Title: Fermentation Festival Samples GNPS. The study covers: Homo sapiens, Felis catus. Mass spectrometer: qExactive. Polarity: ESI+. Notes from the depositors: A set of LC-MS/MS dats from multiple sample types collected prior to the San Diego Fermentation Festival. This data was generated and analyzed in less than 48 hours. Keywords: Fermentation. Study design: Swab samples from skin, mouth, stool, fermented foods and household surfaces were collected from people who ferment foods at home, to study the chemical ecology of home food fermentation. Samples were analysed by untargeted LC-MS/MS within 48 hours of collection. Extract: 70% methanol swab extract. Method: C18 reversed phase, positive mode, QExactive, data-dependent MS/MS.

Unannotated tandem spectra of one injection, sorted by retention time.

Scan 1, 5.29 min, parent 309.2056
strong (>30%): 179.1063 165.0907 291.1950 245.1894
medium (5-30%): 193.1222 263.2002 171.1016 107.0858 109.1014 273.1841 125.0960 153.0908 135.0806 151.1114 177.1273 205.1586 165.1277 175.1118
weak (<5%): 133.1007 291.2296 113.0961 111.0806 147.1170 149.0597 161.0956 119.0855 157.0860 139.1116

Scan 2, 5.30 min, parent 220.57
strong (>30%): 105.0337 197.0118
medium (5-30%): 215.0223 179.0013
weak (<5%): 106.0370 198.0156 205.1588

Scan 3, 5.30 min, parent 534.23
strong (>30%): 149.0595 105.0338
medium (5-30%): 503.1364 504.1395 163.0753 193.0857 227.1274 311.2213 106.0373 505.1432 213.1110 113.0596 164.0778
weak (<5%): 371.2422 357.2264 189.1113 197.0121 209.1897 343.2096 199.0959 125.0961 373.1841 341.0699 157.0853 201.1481 351.1402 245.1368

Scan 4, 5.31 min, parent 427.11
strong (>30%): 197.0119 105.0337 163.0751 427.1057 399.1106 215.0223
medium (5-30%): 179.0014 295.0853 237.0430 341.0687 265.0380 255.0540 381.0998
weak (<5%): 109.1013 147.1170 391.3351 135.1166 133.1010 305.0684 123.1169 121.1010 313.0947 119.0850 105.0702 107.0854 175.1482 161.1320 185.1323

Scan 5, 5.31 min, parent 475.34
strong (>30%): 275.2726 135.1167 375.2512 143.0701 121.1013 109.1015 107.0856 475.3415 149.1326
medium (5-30%): 133.1011 163.1478 177.1633 147.1169 457.3268 175.1112 119.0856 123.1167 269.1538 159.1171 187.1483 401.3409 125.0959 157.1015 173.1326 419.3525 406.1661 411.3233 145.1007

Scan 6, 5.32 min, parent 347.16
strong (>30%): 105.0338 291.0963 347.1571 235.0333 163.0749 155.0672 106.0370
medium (5-30%): 164.0786 165.0797 107.0858 149.0601 324.9768 327.1855
weak (<5%): 121.1014 197.0118 125.0967 107.0403 109.1008 119.0850 121.0647 215.0210

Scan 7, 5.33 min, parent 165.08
strong (>30%): 165.0807 107.0395 105.0338 106.0371
medium (5-30%): 141.9781
weak (<5%): 109.1015 147.1164 119.0856 118.9631 137.0959 123.0804

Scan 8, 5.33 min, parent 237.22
strong (>30%): 219.2104 237.2208 135.1167 121.1012 149.1324 109.1014 123.1169 163.1479 107.0857
medium (5-30%): 137.1323 111.0808 111.1170 177.1634 125.0962 139.1116 153.1271 125.1325 151.1481 173.1005 167.1428 113.0963
weak (<5%): 182.1060 127.1120 219.1379 191.1788 181.1575 141.1273 191.1425

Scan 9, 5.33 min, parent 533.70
strong (>30%): 105.0338 503.1370 163.0751
medium (5-30%): 504.1400 197.0121 149.0594 362.1273 106.0369 164.0789
weak (<5%): 399.1093 381.0995 341.0685 359.0798 215.0225 521.1448 295.0845 179.0009 125.0960 505.1430 227.1278 400.1111

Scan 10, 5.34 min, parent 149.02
strong (>30%): 105.0337
medium (5-30%): 149.0233
weak (<5%): 121.0285 121.1013

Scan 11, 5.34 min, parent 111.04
strong (>30%): 102.9566

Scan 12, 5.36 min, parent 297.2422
strong (>30%): 125.0962 183.1378 121.1013 135.1167 109.1014 279.2318 107.0859 251.2366 189.1117 141.1271 123.1169
medium (5-30%): 261.2201 139.1115 149.1324 169.1584 153.1273 243.2103 171.1011 137.1326 153.0911 135.0801 133.1014 233.2259 173.1324 149.0960 147.1169 163.1116 131.0854

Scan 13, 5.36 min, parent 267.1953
strong (>30%): 167.1064 267.1951
medium (5-30%): 107.0858 111.0443 249.1844 149.0959 207.1744
weak (<5%): 139.1115 121.1011 131.0859 105.0698 133.1013 109.0651 107.0492 119.0854 109.1016 151.1114 189.1635 179.1065 231.2105 211.1329 147.1163 123.1169 207.2103 137.0959 123.0808

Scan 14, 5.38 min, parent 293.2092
strong (>30%): 247.2052 293.2088
medium (5-30%): 141.1273 275.2003 135.0804 193.1586 107.0857 151.1118 123.1170 125.0593 177.1272 131.0855 121.1012 109.1013 149.0957 105.0700 119.0854 133.1010 163.1116 117.0700
weak (<5%): 123.0807 229.1947 149.1326 145.1012 181.1582 113.0598 135.1165 177.0908

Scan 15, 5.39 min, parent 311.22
strong (>30%): 247.2055
medium (5-30%): 141.1272 293.2119 135.0804 125.0597 107.0858 275.2007 123.1166 121.1012 109.1014 119.0856 131.0856 153.0541 105.0701 265.2160 135.1172 149.1319 127.1118 125.0960 147.1164
weak (<5%): 149.0960 209.1170 153.0908 229.1951 117.0700 139.1116 163.1117 133.1011

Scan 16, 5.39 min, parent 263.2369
strong (>30%): 263.2366 245.2260 109.1014 133.1012
medium (5-30%): 121.1013 147.1166 123.1169 161.1324 135.1167 119.0855 149.1325 107.0859 165.1635 175.1479 163.1479 105.0702 199.0640 217.0740 189.1633 137.1323 151.1475 179.1789 177.1636 219.2107 203.1794 179.1065 191.1792 137.0959

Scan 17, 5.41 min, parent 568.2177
strong (>30%): 149.0596
medium (5-30%): 105.0337 193.0858

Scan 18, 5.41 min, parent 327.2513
strong (>30%): 327.2504
medium (5-30%): 109.1013 133.1012 291.2319 123.1172 147.1166 121.1014 119.0857 105.0337 309.2432 107.0858 135.1170 149.1323 105.0701 111.1171 245.2264 163.1481
weak (<5%): 139.1116 137.0961 175.1481 123.0809 161.1320 165.1272 125.0959 179.1427 141.1275 137.1321 189.1637

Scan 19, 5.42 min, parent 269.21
strong (>30%): 121.1012 135.1167 205.1948 109.1014 107.0858
medium (5-30%): 123.1168 149.1322 215.1793 233.1901 163.1476 137.1326 111.0805 133.1013 159.1167 131.0854 145.1011 251.1996 125.0960 139.1116 111.0441 223.2057 177.1632 119.0855 233.2263 149.0964 135.0804 111.1171 173.1323

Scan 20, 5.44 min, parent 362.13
strong (>30%): 105.0337 163.0751
medium (5-30%): 164.0784 197.0118 165.0807 106.0370 215.0222
weak (<5%): 179.0011 341.0690 295.0845 237.0428 107.0393 359.0794 319.0478 301.0382

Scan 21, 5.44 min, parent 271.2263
strong (>30%): 109.1014 127.1118 113.0963 217.1949 123.1170 111.1170
medium (5-30%): 133.1012 161.1322 207.2105 121.1013 147.1166 107.0859 135.1167 119.0858 151.1480 137.1324 165.1273 235.2056 225.2204 149.1322 151.1119 253.2167 105.0704 139.1116 175.1481
weak (<5%): 111.0804 271.2284 179.1424

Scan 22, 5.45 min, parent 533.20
strong (>30%): 105.0338 503.1367 163.0751 381.1002
medium (5-30%): 399.1108 197.0119 504.1401 301.1087 521.1473
weak (<5%): 240.0901 341.0690 209.0642 295.0845 215.0224 164.0782 362.1261 179.0009 106.0369 382.1031 359.0802 301.0380 249.0955 237.0433 313.0957 319.0482 400.1129 439.1423

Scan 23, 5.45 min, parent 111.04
strong (>30%): 111.0808 111.0443 111.0917

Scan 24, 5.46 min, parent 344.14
strong (>30%): 105.0338 163.0751 164.0785 106.0371

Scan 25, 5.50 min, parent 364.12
strong (>30%): 105.0338 163.0752
medium (5-30%): 106.0370 201.0048 164.0785 165.0807 197.0110
weak (<5%): 166.0829 107.0394 219.0150 182.9943 323.0410 305.0307 167.0866 215.0228 345.0639 198.0152

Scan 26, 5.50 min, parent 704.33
strong (>30%): 163.0751 164.0786
medium (5-30%): 105.0338 165.0808 106.0371
weak (<5%): 361.1743 301.0549 362.1794 365.1361 320.0672 366.1390 305.1114 302.0580 261.0237

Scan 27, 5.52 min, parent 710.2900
strong (>30%): 366.1388 367.1412 365.1353 368.1437
weak (<5%): 244.1024 243.0994 105.0340 163.0755 245.1041 349.1464 386.1680 385.1665 164.0785

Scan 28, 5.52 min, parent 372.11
strong (>30%): 105.0338 163.0751
medium (5-30%): 106.0371 164.0784
weak (<5%): 295.0246 293.0315 286.0090 279.0322 107.0395 165.0809

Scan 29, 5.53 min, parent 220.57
strong (>30%): 105.0338
medium (5-30%): 197.0119 163.0751 179.0013 215.0223
weak (<5%): 106.0370 160.9912

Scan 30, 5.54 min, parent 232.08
strong (>30%): 105.0338 197.0119
medium (5-30%): 215.0224 179.0012 163.0752
weak (<5%): 106.0370 160.9901 198.0151

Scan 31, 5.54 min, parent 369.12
strong (>30%): 105.0338 163.0752
weak (<5%): 251.0201 109.1011 315.0155 309.0631 125.0961 106.0373 189.1119 123.1168 135.1173 145.1006 233.0095 161.1318 107.0858 123.0803 133.1009 121.1009 162.0592 111.0809 108.9651

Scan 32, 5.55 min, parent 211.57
strong (>30%): 105.0338 197.0119
medium (5-30%): 179.0013
weak (<5%): 163.0752 175.1481 160.9902 198.0155 149.0597 106.0371 193.1587 109.1016 133.1010 147.1164 119.0857 173.0476

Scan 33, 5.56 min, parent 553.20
strong (>30%): 553.2039 333.0938
medium (5-30%): 431.1669
weak (<5%): 233.0782 361.1247 125.0957 243.0990 133.0857

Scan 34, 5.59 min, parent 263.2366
strong (>30%): 263.2364 245.2259 109.1014 133.1010
medium (5-30%): 121.1013 161.1322 123.1168 147.1166 149.1324 163.1479 135.1168 175.1479 119.0856 107.0857 165.1637 137.1324 189.1631 179.1792 105.0700 199.0646 151.1479 219.2104 217.0742 177.1631 203.1786 137.0962
weak (<5%): 111.0803 113.0962

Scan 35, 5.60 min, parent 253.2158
strong (>30%): 109.1014 217.1948 123.1169
medium (5-30%): 207.2105 137.1323 121.1012 235.2051 133.1012 147.1167 111.1172 135.1166 161.1321 151.1480 151.1116 125.1324 119.0856 137.0962 149.1321 107.0856 175.1481 105.0705
weak (<5%): 165.1275 165.1636 163.1477 105.0334 253.2170 111.0807 109.0650

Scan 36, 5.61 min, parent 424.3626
strong (>30%): 133.0858
medium (5-30%): 239.1485 177.1120 195.1222 151.0962 111.1171
weak (<5%): 265.2519 337.2032 125.0598 407.3355 102.0676 113.1327 319.1943 117.0911 107.0708

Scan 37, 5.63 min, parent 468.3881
strong (>30%): 133.0858
medium (5-30%): 177.1120 283.1746 111.1170
weak (<5%): 117.0910 239.1488 195.1226 151.0961 113.1325 131.0707 451.3633 257.2472 107.0704

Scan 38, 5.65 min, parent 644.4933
strong (>30%): 133.0858
medium (5-30%): 177.1119 117.0910 111.1171
weak (<5%): 131.0701 411.3615 113.1327 393.3524 221.1384 135.1014 175.0960 121.0648 161.1165

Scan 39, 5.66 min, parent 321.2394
strong (>30%): 275.1523 321.2396 257.1417
medium (5-30%): 303.2291
weak (<5%): 293.1604 258.0895

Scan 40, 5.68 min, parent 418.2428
strong (>30%): 187.0234 169.0128 159.0285 141.0180 215.0182
medium (5-30%): 123.0076 243.0858 225.0754 271.0808
weak (<5%): 197.0079 197.0805 299.1489 215.0901 113.0234 271.1527

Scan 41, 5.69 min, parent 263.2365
strong (>30%): 263.2366 245.2259 109.1013 123.1169 133.1010
medium (5-30%): 161.1322 121.1012 135.1166 119.0856 147.1167 149.1322 175.1477 107.0859 163.1479 189.1631 165.1640 137.1323 179.1788 105.0701 199.0638 217.0747 151.1482 177.1630 219.2102 165.1275
weak (<5%): 203.1788 217.1954 111.0810

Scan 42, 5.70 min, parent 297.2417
strong (>30%): 109.1013 123.1167 279.2314
medium (5-30%): 121.1012 297.2399 135.1167 107.0857 147.1166 137.1322 161.1322 127.1116 261.2203 119.0856 149.1322 133.1011 113.0962 169.1218 173.1322 163.1484 141.1271 167.1430 125.0960 105.0703 155.1062 111.0808 243.2099 187.1476 131.0853

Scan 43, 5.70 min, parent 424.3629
strong (>30%): 133.0858
medium (5-30%): 239.1485 177.1118 111.1169 195.1224 151.0963
weak (<5%): 407.3363 113.1322 401.1634 117.0912 107.0705 368.1398 257.0702 419.1766 265.2518 169.1950

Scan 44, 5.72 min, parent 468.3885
strong (>30%): 133.0858
medium (5-30%): 177.1118 283.1748 195.1226 111.1168
weak (<5%): 239.1488 117.0911 113.1328 432.3180 151.0962 131.0701

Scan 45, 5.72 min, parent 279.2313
strong (>30%): 109.1014 169.1220 123.1169 149.0232 279.2313
medium (5-30%): 121.1012 135.1167 107.0858 127.1117 125.0960 137.1323 119.0856 261.2207 173.1323 149.1323 147.1163 133.1012 159.1167 155.1428 163.1478 149.0961 105.0701 145.1007 131.0855 153.1273
weak (<5%): 163.1110 161.1316 187.1472

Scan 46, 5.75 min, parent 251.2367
strong (>30%): 155.1428 251.2364 169.1584 109.1014
medium (5-30%): 121.1013 135.1167 127.1117 137.1324 107.0857 233.2258 123.1168 139.1119 141.1271 151.1476 149.1322 183.1740 111.1169
weak (<5%): 181.1585 167.1424 125.0962 105.0699 195.1743 195.1153 111.0803 186.1082 163.1481 153.1269 177.9235

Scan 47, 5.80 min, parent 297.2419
strong (>30%): 183.1378
medium (5-30%): 153.1272 169.1585 251.2364 135.1168 109.1013 121.1012 107.0858 279.2315 141.1273 123.1169 261.2207 233.2260
weak (<5%): 149.1322 151.1480 243.2101 137.1322 149.0955 135.0803 111.0805 131.0853 163.1481 119.0851 133.1006 163.1115 159.1164 181.1586 169.1218

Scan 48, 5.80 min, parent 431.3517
strong (>30%): 135.1168 275.2729 133.0859 163.1479 367.3350 312.2974 121.1013 109.1014 149.1323 177.1637 107.0859
medium (5-30%): 133.1010 227.1795 385.3458 355.2998 123.1167 111.1170 173.1322 147.1166 179.1065 105.0702 273.2567 102.0679 145.1012 187.1476 159.1164 161.1321 125.0599

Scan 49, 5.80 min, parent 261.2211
strong (>30%): 261.2208 243.2103
medium (5-30%): 121.1013 135.1167 107.0858 131.0854 149.0961 149.1323 173.1323 159.1167 145.1009 161.1323 133.1012 147.1166 109.1014 119.0857 163.1478 233.2261 187.1478 177.1272 135.0804 105.0702 177.1636 149.0233
weak (<5%): 163.1115 175.1480 117.0701 151.1479

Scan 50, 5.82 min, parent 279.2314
strong (>30%): 153.1272 135.1167 121.1012 107.0857 109.1014
medium (5-30%): 279.2315 149.1320 261.2210 123.1169 131.0855 149.0959 233.2262 243.2108 133.1012 135.0802 111.0806 137.1322 251.2369 163.1116 219.2100 181.1585 183.1376 173.1321 119.0854 159.1167 145.1007 105.0700 147.1167

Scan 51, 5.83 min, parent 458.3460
strong (>30%): 121.0648 165.0909 133.0858 247.2052 291.2314 315.1797
medium (5-30%): 209.1170 147.0802 177.1119
weak (<5%): 227.1278 271.1536 163.1114 149.0959 119.0855 447.3458 135.0800 119.0493 109.1012 127.1483 103.0546 182.0583 190.1667 160.0454 193.1226 121.1010 107.0855 138.0324 191.1059
